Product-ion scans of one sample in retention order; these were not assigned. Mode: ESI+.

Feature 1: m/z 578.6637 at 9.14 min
strong (>30%): 578.660

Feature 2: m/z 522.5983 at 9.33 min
strong (>30%): 522.598
medium (5-30%): 507.417
weak (<5%): 270.316 271.130 481.287 508.424 509.401 520.523 520.590

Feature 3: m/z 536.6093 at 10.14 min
strong (>30%): 536.611
medium (5-30%): 282.278
weak (<5%): 256.265 284.291 284.333 311.298 534.589

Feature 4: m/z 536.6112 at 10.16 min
strong (>30%): 536.611
medium (5-30%): 282.278 299.307
weak (<5%): 284.300

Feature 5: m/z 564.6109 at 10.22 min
strong (>30%): 564.608
medium (5-30%): 282.279 299.307 310.310

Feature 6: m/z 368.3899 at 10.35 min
strong (>30%): 368.391
weak (<5%): 130.121

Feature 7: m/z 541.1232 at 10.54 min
strong (>30%): 541.121
medium (5-30%): 301.060
weak (<5%): 223.065 282.278 283.263 299.064 300.063 311.305 537.582 538.582

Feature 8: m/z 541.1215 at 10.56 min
strong (>30%): 541.121
medium (5-30%): 538.607
weak (<5%): 149.044 282.283 299.068 300.063 301.058 311.306 537.622

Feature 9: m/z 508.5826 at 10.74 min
strong (>30%): 508.582
medium (5-30%): 271.270 282.279 506.529
weak (<5%): 254.249 283.262

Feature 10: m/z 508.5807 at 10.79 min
strong (>30%): 508.583
medium (5-30%): 282.278
weak (<5%): 254.244 506.531

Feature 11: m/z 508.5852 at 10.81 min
strong (>30%): 508.582
medium (5-30%): 506.521
weak (<5%): 254.250

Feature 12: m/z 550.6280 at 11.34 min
strong (>30%): 550.628
weak (<5%): 298.352

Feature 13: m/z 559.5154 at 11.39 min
strong (>30%): 559.521
medium (5-30%): 557.401

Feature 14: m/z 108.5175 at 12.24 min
strong (>30%): 57.937 99.948
medium (5-30%): 72.937 73.933 87.004 88.004 96.009 97.010 100.947 101.947

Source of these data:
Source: Homo sapiens
Mass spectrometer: impact
Study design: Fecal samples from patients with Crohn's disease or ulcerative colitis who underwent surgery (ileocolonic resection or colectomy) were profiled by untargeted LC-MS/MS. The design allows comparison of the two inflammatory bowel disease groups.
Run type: standard
Material: standard mix
Data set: SEED Grants - IBD Fecal
Accession: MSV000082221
